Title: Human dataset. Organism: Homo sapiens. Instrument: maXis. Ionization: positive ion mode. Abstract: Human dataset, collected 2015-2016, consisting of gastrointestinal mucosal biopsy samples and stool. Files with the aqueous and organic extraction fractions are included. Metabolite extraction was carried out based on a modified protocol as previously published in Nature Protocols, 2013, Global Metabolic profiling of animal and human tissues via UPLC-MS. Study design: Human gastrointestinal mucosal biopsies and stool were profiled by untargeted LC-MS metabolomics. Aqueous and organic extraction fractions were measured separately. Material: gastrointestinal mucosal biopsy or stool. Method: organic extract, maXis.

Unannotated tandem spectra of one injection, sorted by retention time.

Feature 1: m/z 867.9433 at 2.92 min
+++ (above 25% of base peak): 120.079 217.134 219.145 245.127 362.168 392.193
++ (5-25%): 169.130 177.083 201.082 215.133 246.131 279.108 565.798 606.279

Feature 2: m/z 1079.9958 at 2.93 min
+++ (above 25% of base peak): 120.079 217.076 226.150 267.144 295.138 296.142 343.228 346.134 364.146 511.212 514.276 677.288 1027.516 1029.520

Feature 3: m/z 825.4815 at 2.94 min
+++ (above 25% of base peak): 284.115 397.195 486.240 487.242
++ (5-25%): 155.076 199.173 227.167 285.117 369.200 398.198 510.273 599.318 623.354 825.479

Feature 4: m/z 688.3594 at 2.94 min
+++ (above 25% of base peak): 120.076 219.141 247.135
++ (5-25%): 214.108 215.131 220.144 233.157 243.125 248.138 261.149 360.217 428.234 561.280 674.360

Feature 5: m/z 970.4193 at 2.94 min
+++ (above 25% of base peak): 207.106 230.067 235.099 295.120 329.134 334.164 343.150 545.215 563.227 564.229 648.313 659.284 676.305 970.420

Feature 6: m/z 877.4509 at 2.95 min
+++ (above 25% of base peak): 213.154 256.135 284.129 312.217 403.182 404.189
++ (5-25%): 159.085 185.158 214.164 306.136 386.172 475.272 566.241 877.452

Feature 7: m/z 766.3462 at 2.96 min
+++ (above 25% of base peak): 120.079 185.091 189.122 213.086 267.147 284.123 295.141 401.201
++ (5-25%): 214.091 268.149 286.137 320.123 383.190 424.184

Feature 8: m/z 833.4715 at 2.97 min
+++ (above 25% of base peak): 120.080 214.117 219.148 243.132 244.091 247.142 343.161 360.224 456.240 489.269 603.311 702.377 703.374 833.467

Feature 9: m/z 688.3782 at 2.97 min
+++ (above 25% of base peak): 120.079 129.100 183.145 219.145 233.164 243.132 244.091 247.141 272.133 297.153 472.265 561.292 582.260 674.374

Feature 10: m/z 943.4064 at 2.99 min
+++ (above 25% of base peak): 279.100 318.147 461.195 608.255
++ (5-25%): 199.096 251.107 330.162 348.117 392.177 465.207 479.204 495.176 626.264 943.405

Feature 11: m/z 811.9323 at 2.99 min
+++ (above 25% of base peak): 215.126 284.107 397.186 486.228 487.230
++ (5-25%): 155.072 197.117 203.126 243.119 256.113 285.111 369.191 398.187 599.304

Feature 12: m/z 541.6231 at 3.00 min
+++ (above 25% of base peak): 120.073 127.079 129.057 155.072 170.108 177.022 197.116 203.126 215.126 256.115 284.107 454.200
++ (5-25%): 327.202 525.234

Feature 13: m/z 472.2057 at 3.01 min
+++ (above 25% of base peak): 120.073 130.055 171.103 183.102 185.079 201.113 206.087 207.099 251.108 252.105 261.140 279.099 318.149 330.158

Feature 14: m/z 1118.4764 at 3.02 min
+++ (above 25% of base peak): 531.185 532.187
++ (5-25%): 227.145 248.091 284.101 326.200 385.135 425.254 489.240 513.176 588.296 694.225 695.228 1118.474

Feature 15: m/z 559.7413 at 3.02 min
+++ (above 25% of base peak): 130.033 136.057 147.056 159.069 199.153 227.145 248.090 256.109 284.101 326.199 531.183
++ (5-25%): 170.022 213.130 385.135

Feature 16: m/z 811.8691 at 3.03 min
+++ (above 25% of base peak): 215.109 284.086 397.153 486.191
++ (5-25%): 155.061 156.061 184.049 197.103 203.112 243.102 256.097 285.083 487.194 599.264

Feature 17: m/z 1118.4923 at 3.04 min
+++ (above 25% of base peak): 531.192
++ (5-25%): 227.147 248.094 284.105 326.204 385.139 425.260 489.245 513.181 532.195 588.303 694.235 695.237 1118.492

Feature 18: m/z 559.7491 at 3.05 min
+++ (above 25% of base peak): 130.034 136.059 147.058 159.071 199.156 227.148 248.094 256.113 284.105 326.203
++ (5-25%): 228.149 233.099 263.108 531.192

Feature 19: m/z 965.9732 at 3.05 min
+++ (above 25% of base peak): 201.098 215.118 244.136 296.160 314.168 357.205 385.195 412.209 513.239 726.317 839.403 965.975
++ (5-25%): 386.198 627.271

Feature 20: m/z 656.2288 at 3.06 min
+++ (above 25% of base peak): 120.066 127.071 132.086 175.069 201.100 202.057 203.060 230.049 246.062 247.101 260.074 345.154 361.126 373.145

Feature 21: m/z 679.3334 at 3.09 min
+++ (above 25% of base peak): 120.071 217.121 245.114 392.167
++ (5-25%): 129.094 152.046 218.123 219.131 247.120 256.108 347.163 393.177 492.231 548.255

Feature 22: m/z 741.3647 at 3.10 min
+++ (above 25% of base peak): 120.077 166.083 187.104 207.109 215.134 229.149 235.103 277.112 279.166 316.158 364.143 435.211 463.209 477.223

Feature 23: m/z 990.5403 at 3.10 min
+++ (above 25% of base peak): 227.170 284.133 326.236 403.188 425.302 566.246 588.362
++ (5-25%): 256.138 385.178 404.191 475.280 489.295 589.363 990.544

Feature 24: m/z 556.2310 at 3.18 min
+++ (above 25% of base peak): 145.060 249.093 554.245
++ (5-25%): 130.048 173.092 177.032 199.070 215.105 216.111 231.044 250.096 292.137 377.149 536.231

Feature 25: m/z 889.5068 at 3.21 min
+++ (above 25% of base peak): 227.172 302.146 326.239 425.307 465.206 489.299 588.367
++ (5-25%): 199.177 303.148 312.224 376.218 390.232 475.285 560.373

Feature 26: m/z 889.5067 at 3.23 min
+++ (above 25% of base peak): 227.172 302.146 326.239 425.306 465.207
++ (5-25%): 199.177 303.148 327.242 376.216 426.309 475.284 489.300 588.367 589.367

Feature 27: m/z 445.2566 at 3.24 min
+++ (above 25% of base peak): 136.074 159.089 171.146 188.069 199.176 205.099 227.172 302.146 326.236
++ (5-25%): 183.142 185.160 213.155 233.126 235.141

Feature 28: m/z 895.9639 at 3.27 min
+++ (above 25% of base peak): 183.151 286.179
++ (5-25%): 129.105 171.118 181.097 189.125 211.147 228.132 280.163 287.181 394.210 493.279 511.299 707.349

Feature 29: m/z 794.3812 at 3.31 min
+++ (above 25% of base peak): 120.082 148.063 295.135
++ (5-25%): 121.086 175.093 203.089 230.082 260.110 296.138 343.169 345.202 349.160 373.196 476.228

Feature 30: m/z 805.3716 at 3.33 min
+++ (above 25% of base peak): 120.083 127.088 143.120 175.093 203.089 260.112 295.134
++ (5-25%): 121.088 130.052 148.063 296.139 345.200 346.203 373.195

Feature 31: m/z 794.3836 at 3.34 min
+++ (above 25% of base peak): 120.083 148.063 295.136
++ (5-25%): 121.086 175.094 203.089 230.083 260.112 277.122 296.138 302.159 329.154 345.205 373.200

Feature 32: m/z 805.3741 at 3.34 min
+++ (above 25% of base peak): 120.083 127.090 175.093 203.090 260.113 295.136 345.204 373.196
++ (5-25%): 143.121 144.125 233.173 278.115 296.142 592.762

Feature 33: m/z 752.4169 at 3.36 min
+++ (above 25% of base peak): 159.096 166.064 189.127 209.143 220.116 237.140 244.097 350.228 451.280
++ (5-25%): 157.135 185.133 186.128 187.075 343.172

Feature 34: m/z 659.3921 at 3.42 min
+++ (above 25% of base peak): 110.073 129.107 199.187 223.165 226.127 251.159 591.344
++ (5-25%): 136.078 189.127 208.116 214.162 224.175 243.156 630.836

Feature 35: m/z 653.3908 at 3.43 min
+++ (above 25% of base peak): 110.075 129.106 133.068 185.132 197.135 242.161 243.142 256.177 282.079 354.068 372.079 373.083
++ (5-25%): 302.142 504.139

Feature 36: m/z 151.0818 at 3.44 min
+++ (above 25% of base peak): 91.057 103.057 105.073 107.089
++ (5-25%): 92.060 93.064 106.076 108.092 110.032 133.071 134.076
+ (below 5%): 89.074 102.050 104.065

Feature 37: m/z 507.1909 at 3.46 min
+++ (above 25% of base peak): 133.070 134.074 151.080 189.031 207.041 225.054 243.065 300.090 339.104 357.114 375.124 505.289
++ (5-25%): 282.082 358.109

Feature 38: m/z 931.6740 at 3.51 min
+++ (above 25% of base peak): 412.304 413.310 430.316 466.340
++ (5-25%): 159.104 211.154 227.186 320.255 337.273 338.276 431.319 448.329 467.342 504.290

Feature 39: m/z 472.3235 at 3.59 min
+++ (above 25% of base peak): 472.322
++ (5-25%): 105.075 109.106 121.105 133.070 146.082 159.105 163.046 222.030 237.160 276.123 303.696 319.197 393.870

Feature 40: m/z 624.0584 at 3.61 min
+++ (above 25% of base peak): 622.054
++ (5-25%): 478.008 540.027
+ (below 5%): 558.039

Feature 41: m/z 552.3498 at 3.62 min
+++ (above 25% of base peak): 104.111 184.080
++ (5-25%): 125.004 141.107 167.072 185.083 193.093 304.229 365.197 384.083 412.221 516.327 534.327 552.346

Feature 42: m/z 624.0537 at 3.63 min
+++ (above 25% of base peak): 622.049
++ (5-25%): 478.004 540.024
+ (below 5%): 393.983 476.008 558.032

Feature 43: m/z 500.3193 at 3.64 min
+++ (above 25% of base peak): 126.025 208.070 215.184 321.267 339.279 464.297 465.300
++ (5-25%): 133.104 135.121 149.137 211.154 229.165 302.149 340.286

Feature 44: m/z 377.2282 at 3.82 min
+++ (above 25% of base peak): 377.227
++ (5-25%): 115.959 123.860 149.054 150.144 158.017 201.133 202.854 205.088 217.072 285.157 329.027 354.260 359.208

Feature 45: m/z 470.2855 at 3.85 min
+++ (above 25% of base peak): 470.283
++ (5-25%): 120.084 149.093 155.010 229.107 235.146 239.048 254.079 273.044 281.167 307.135 348.084 367.130 378.133

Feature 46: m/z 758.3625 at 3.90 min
+++ (above 25% of base peak): 184.072 260.104
++ (5-25%): 104.053 106.050 120.079 127.085 140.066 175.086 177.083 185.078 203.085 230.074 373.189 455.145

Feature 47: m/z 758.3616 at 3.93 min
+++ (above 25% of base peak): 184.072
++ (5-25%): 120.079 143.117 159.075 177.088 187.070 260.107 335.181 345.197 377.230 435.162 454.251 644.009 645.009

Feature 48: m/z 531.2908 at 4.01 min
+++ (above 25% of base peak): 277.138
++ (5-25%): 149.091 162.091 179.157 278.144 285.016 288.119 319.183 326.257 385.853 388.106 396.218 443.219 519.107

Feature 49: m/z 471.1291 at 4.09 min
+++ (above 25% of base peak): 147.114 158.080 171.121 189.125 397.265 414.301 415.299 453.240 454.289
++ (5-25%): 238.147 321.255 339.266 452.244 455.295

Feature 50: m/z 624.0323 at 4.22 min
+++ (above 25% of base peak): 622.029
++ (5-25%): 540.005
+ (below 5%): 477.988 558.017

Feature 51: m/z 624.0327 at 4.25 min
+++ (above 25% of base peak): 622.029
++ (5-25%): 477.989 540.004
+ (below 5%): 558.015

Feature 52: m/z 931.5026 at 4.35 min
+++ (above 25% of base peak): 161.091 171.111 243.134 284.198 314.147 315.131 356.213 385.242 386.170 406.193 413.238 467.257 576.300 758.397

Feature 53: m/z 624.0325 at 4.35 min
+++ (above 25% of base peak): 622.029
++ (5-25%): 540.005
+ (below 5%): 477.988 558.015

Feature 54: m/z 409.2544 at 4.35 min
+++ (above 25% of base peak): 409.254
++ (5-25%): 105.069 110.043 138.938 161.017 163.021 217.943 253.866 255.113 258.963 269.141 277.159 307.097 407.236

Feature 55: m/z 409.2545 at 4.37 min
+++ (above 25% of base peak): 409.253
++ (5-25%): 111.040 121.101 162.134 179.022 193.083 255.092 269.134 279.150 285.178 311.187 341.233 351.207 407.270

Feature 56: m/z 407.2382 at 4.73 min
+++ (above 25% of base peak): 407.241
++ (5-25%): 98.986 109.983 110.073 131.047 192.953 225.041 256.875 259.183 270.103 331.219 341.226 347.225 405.242

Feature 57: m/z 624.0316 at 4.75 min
+++ (above 25% of base peak): 622.029
++ (5-25%): 477.990 540.004
+ (below 5%): 558.015

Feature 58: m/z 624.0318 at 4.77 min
+++ (above 25% of base peak): 622.029
++ (5-25%): 477.988 540.005 558.015

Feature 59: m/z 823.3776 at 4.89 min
+++ (above 25% of base peak): 437.191 438.196
++ (5-25%): 407.237 408.244 439.197

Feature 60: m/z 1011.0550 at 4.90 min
+++ (above 25% of base peak): 136.075 173.091 197.129 201.088 243.132 257.124 302.131 328.198 356.189 360.190 378.201 560.274 592.355 656.360

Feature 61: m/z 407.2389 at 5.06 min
+++ (above 25% of base peak): 343.142 407.239
++ (5-25%): 122.866 124.997 184.074 229.116 233.156 261.123 289.110 307.121 325.128 331.207 344.140 359.243

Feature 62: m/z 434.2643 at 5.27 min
+++ (above 25% of base peak): 99.045 103.052 107.084 119.084 120.085 124.999 139.022 162.924 184.073 197.047 223.115 303.119 331.723 405.344

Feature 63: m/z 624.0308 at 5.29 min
+++ (above 25% of base peak): 622.029
++ (5-25%): 477.988 540.005
+ (below 5%): 393.970 558.017

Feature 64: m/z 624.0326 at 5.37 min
+++ (above 25% of base peak): 622.029
++ (5-25%): 477.989 540.004
+ (below 5%): 558.015

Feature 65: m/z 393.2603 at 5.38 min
+++ (above 25% of base peak): 184.073 393.261
++ (5-25%): 97.091 105.037 129.066 136.018 149.024 154.939 228.975 251.042 280.112 311.162 328.865 329.969

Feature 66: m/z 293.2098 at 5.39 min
+++ (above 25% of base peak): 293.210
++ (5-25%): 97.992 98.909 101.020 109.068 116.988 121.065 131.091 148.127 151.109 165.128 177.128 223.130 271.978

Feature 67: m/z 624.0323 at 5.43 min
+++ (above 25% of base peak): 622.029
++ (5-25%): 477.989 540.005 558.015

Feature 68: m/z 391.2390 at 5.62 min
+++ (above 25% of base peak): 391.241
++ (5-25%): 136.933 184.067 197.098 198.091 205.037 224.170 226.040 255.119 266.278 268.257 295.044 337.202 389.225

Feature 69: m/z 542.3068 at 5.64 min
+++ (above 25% of base peak): 104.103 483.234
++ (5-25%): 146.976 184.068 337.264 484.237 542.306
+ (below 5%): 338.267 485.240 502.312

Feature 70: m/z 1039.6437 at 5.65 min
+++ (above 25% of base peak): 520.326
++ (5-25%): 104.103 184.068 521.328 1039.643
+ (below 5%): 502.314 522.330

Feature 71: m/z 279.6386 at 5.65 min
+++ (above 25% of base peak): 104.102 112.988 118.916 124.996 136.927 162.940 180.952 184.068 210.962
++ (5-25%): 135.919 154.936 166.059 192.952 198.960

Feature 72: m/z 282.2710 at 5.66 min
+++ (above 25% of base peak): 104.104 118.915 124.995 130.024 136.927 162.942 180.951 184.068 192.947
++ (5-25%): 130.997 139.023 185.069 210.961 228.970

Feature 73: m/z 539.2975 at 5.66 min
+++ (above 25% of base peak): 104.103 483.234
++ (5-25%): 146.977 184.067 337.264 473.184 484.236 502.313
+ (below 5%): 240.091

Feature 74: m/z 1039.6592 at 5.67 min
+++ (above 25% of base peak): 184.071 520.333
++ (5-25%): 104.105 502.321 521.336 1039.658
+ (below 5%): 522.337

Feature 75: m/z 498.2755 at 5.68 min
+++ (above 25% of base peak): 313.269
++ (5-25%): 98.982 155.008 173.018 239.232 314.272 326.264

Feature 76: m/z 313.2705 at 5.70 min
+++ (above 25% of base peak): 293.208 294.211
++ (5-25%): 105.065 107.088 118.922 125.095 165.123 166.128 177.125 193.119 237.145 275.193 295.214
+ (below 5%): 109.098

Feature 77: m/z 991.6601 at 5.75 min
+++ (above 25% of base peak): 184.071 496.333
++ (5-25%): 185.073 497.335 991.657

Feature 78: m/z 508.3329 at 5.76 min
+++ (above 25% of base peak): 184.071
++ (5-25%): 104.105 124.997 185.073 337.268 508.333
+ (below 5%): 325.269 490.323

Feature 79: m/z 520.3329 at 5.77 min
+++ (above 25% of base peak): 184.071
++ (5-25%): 104.104 124.997 146.979 313.269 520.333
+ (below 5%): 185.074 459.240

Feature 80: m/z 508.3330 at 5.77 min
+++ (above 25% of base peak): 184.071
++ (5-25%): 104.104 124.997 140.066 185.074 337.269 508.333
+ (below 5%): 325.271

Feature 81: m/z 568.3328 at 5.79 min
+++ (above 25% of base peak): 184.071 297.198
++ (5-25%): 98.980 104.102 126.009 136.930 185.072 204.995 233.130 295.217 460.214 479.181 508.244 536.247

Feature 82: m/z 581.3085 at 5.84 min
+++ (above 25% of base peak): 155.009 184.072 265.253 339.286
++ (5-25%): 53.952 109.099 111.085 193.015 247.243 317.053 419.261 427.300 449.200 579.348

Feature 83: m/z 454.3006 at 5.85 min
+++ (above 25% of base peak): 313.278 314.279
++ (5-25%): 155.011 282.281
+ (below 5%): 283.284

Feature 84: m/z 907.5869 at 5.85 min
+++ (above 25% of base peak): 313.276 454.297
++ (5-25%): 282.281 314.279 393.242 436.285 455.299
+ (below 5%): 216.064 437.288

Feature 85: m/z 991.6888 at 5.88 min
+++ (above 25% of base peak): 184.077 496.351 497.352
++ (5-25%): 104.108 478.336 498.354 991.691

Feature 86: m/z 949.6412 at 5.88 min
+++ (above 25% of base peak): 184.077 496.350 497.351
++ (5-25%): 104.108 478.336
+ (below 5%): 498.354

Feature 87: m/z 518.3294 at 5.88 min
+++ (above 25% of base peak): 104.108 459.256
++ (5-25%): 146.984 184.076 313.278 314.282 460.258 518.329

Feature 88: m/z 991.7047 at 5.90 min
+++ (above 25% of base peak): 104.110 184.080 478.343 496.359 497.359 498.360 991.702
++ (5-25%): 185.081 479.346 497.093 510.369 599.455
+ (below 5%): 258.117

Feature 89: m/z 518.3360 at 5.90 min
+++ (above 25% of base peak): 104.109 459.261
++ (5-25%): 146.985 184.078 313.282 314.286 460.264 518.336

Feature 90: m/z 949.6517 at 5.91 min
+++ (above 25% of base peak): 184.078 496.354
++ (5-25%): 104.109 478.341 497.357
+ (below 5%): 498.359

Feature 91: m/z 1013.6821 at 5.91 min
+++ (above 25% of base peak): 104.109 459.260 518.335
++ (5-25%): 184.078 460.263 496.352 510.368 515.328 519.338 520.348 1011.179 1013.682
+ (below 5%): 515.830 763.506
